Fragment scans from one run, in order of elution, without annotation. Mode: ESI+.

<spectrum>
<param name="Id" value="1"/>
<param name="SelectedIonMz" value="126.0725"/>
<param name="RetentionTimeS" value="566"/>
<moz>126.0672 125.0906 126.0301 126.4478 126.4158</moz>
<rel>10000 6338 395 279 174</rel>
</spectrum>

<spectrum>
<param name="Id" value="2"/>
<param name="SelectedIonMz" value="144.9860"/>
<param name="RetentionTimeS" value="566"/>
<moz>121.9679 103.9571 131.9599 104.0466 85.0361</moz>
<rel>10000 2387 2309 1081 818</rel>
</spectrum>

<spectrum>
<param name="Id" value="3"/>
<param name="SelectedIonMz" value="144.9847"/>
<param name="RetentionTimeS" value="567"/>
<moz>121.9658 144.9812 104.0513 85.0377 131.9676 103.9502 104.9548</moz>
<rel>10000 6499 1078 614 473 431 340</rel>
</spectrum>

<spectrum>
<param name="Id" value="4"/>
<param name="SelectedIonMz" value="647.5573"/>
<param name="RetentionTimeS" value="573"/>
<moz>647.5583 175.1377 389.2630 645.5204 411.3969 202.8680 559.7719 175.0308 644.6279 630.6174 233.1151 631.6336 587.4606</moz>
<rel>10000 2256 2128 2085 1958 1915 1915 1660 1320 1149 809 596 468</rel>
</spectrum>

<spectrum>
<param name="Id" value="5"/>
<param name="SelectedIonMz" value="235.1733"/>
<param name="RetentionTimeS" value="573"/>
<moz>86.0984 191.0942</moz>
<rel>10000 625</rel>
</spectrum>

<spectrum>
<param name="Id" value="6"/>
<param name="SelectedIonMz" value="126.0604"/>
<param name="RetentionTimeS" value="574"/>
<moz>125.0874 126.0642 126.0889</moz>
<rel>10000 7681 1179</rel>
</spectrum>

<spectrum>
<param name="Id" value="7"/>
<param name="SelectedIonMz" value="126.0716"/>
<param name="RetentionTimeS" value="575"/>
<moz>126.0647 125.0841 126.0839 125.0471 125.1345</moz>
<rel>10000 4968 1897 909 251</rel>
</spectrum>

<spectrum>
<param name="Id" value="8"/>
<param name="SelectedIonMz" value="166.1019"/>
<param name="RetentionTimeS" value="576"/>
<moz>124.0889 148.0849</moz>
<rel>10000 2735</rel>
</spectrum>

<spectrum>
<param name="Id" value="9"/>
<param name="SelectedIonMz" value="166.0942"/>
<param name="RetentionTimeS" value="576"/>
<moz>166.0969 124.0889 83.0580</moz>
<rel>10000 1986 509</rel>
</spectrum>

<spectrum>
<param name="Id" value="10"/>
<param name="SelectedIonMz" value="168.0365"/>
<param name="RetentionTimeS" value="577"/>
<moz>168.0373 150.0705 126.0874 110.0805 85.0390 123.9731 124.0851 151.0261</moz>
<rel>10000 6576 5854 5586 4953 3602 3602 1081</rel>
</spectrum>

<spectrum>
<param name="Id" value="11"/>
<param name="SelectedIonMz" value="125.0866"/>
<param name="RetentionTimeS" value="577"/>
<moz>124.0865 125.0867 125.1101 124.1684 124.1356</moz>
<rel>10000 2007 220 91 80</rel>
</spectrum>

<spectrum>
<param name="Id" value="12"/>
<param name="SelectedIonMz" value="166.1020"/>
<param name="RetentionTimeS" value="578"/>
<moz>124.0862 148.0926 107.0481</moz>
<rel>10000 4923 2769</rel>
</spectrum>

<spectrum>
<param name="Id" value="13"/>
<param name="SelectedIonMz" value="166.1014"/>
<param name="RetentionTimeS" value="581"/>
<moz>124.0907 148.0826 136.9388</moz>
<rel>10000 4781 3476</rel>
</spectrum>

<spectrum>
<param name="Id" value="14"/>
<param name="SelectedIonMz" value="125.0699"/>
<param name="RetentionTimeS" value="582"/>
<moz>85.0409 84.0815</moz>
<rel>10000 7191</rel>
</spectrum>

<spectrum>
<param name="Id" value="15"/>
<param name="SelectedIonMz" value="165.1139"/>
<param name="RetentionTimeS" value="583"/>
<moz>124.0854 165.1130 125.0719 107.0578</moz>
<rel>10000 8848 3999 3049</rel>
</spectrum>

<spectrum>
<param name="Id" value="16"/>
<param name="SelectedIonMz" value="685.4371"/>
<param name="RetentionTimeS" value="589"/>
<moz>685.4277 233.1710 115.0753 168.0357 216.1002 309.0850 300.2877 513.0361 342.2069 547.0356 175.1290 197.2030 675.6838 298.2780 667.5385 291.2186 665.4666 681.9263</moz>
<rel>10000 1294 754 647 611 599 575 479 467 455 443 383 335 323 311 299 264 251</rel>
</spectrum>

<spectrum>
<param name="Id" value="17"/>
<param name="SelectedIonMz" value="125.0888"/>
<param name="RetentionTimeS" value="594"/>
<moz>125.0864 117.3471</moz>
<rel>10000 828</rel>
</spectrum>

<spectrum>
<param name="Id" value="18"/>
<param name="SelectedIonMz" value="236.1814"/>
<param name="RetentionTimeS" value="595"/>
<moz>86.0951 169.0331 168.0293 175.0842 191.0124 178.0621 190.0187</moz>
<rel>10000 8956 6863 6629 5813 5117 4536</rel>
</spectrum>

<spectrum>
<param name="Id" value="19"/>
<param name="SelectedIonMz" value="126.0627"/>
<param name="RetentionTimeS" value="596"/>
<moz>126.0662 125.0855 125.0389 126.0948</moz>
<rel>10000 6182 1317 887</rel>
</spectrum>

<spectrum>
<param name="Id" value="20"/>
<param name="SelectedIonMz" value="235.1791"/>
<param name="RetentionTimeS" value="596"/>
<moz>235.1780 86.0966 190.0190 104.0063 152.0030</moz>
<rel>10000 2268 1006 868 730</rel>
</spectrum>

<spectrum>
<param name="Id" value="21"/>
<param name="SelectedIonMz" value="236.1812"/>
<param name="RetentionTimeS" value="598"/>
<moz>236.1837 86.0962 169.0264 171.9442 219.1587 148.0036</moz>
<rel>10000 4500 3572 2179 2036 1857</rel>
</spectrum>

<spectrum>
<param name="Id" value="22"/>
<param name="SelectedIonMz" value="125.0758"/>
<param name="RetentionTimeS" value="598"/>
<moz>108.0615</moz>
<rel>10000</rel>
</spectrum>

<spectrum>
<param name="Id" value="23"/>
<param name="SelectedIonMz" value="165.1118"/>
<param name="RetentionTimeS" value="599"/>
<moz>124.0877 148.0850</moz>
<rel>10000 4000</rel>
</spectrum>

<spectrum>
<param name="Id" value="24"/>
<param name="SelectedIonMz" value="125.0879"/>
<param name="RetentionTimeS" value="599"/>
<moz>124.0869 125.0886 124.9652 124.9253</moz>
<rel>10000 2205 326 91</rel>
</spectrum>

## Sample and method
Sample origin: Homo sapiens
Acquired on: maXis
Preparation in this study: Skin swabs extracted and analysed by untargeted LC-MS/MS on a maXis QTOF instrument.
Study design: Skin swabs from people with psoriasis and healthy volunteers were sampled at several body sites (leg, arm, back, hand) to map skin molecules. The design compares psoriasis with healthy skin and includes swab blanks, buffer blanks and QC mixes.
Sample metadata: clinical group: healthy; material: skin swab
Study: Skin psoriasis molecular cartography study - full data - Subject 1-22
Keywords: Skin, Psoriasis
Accession: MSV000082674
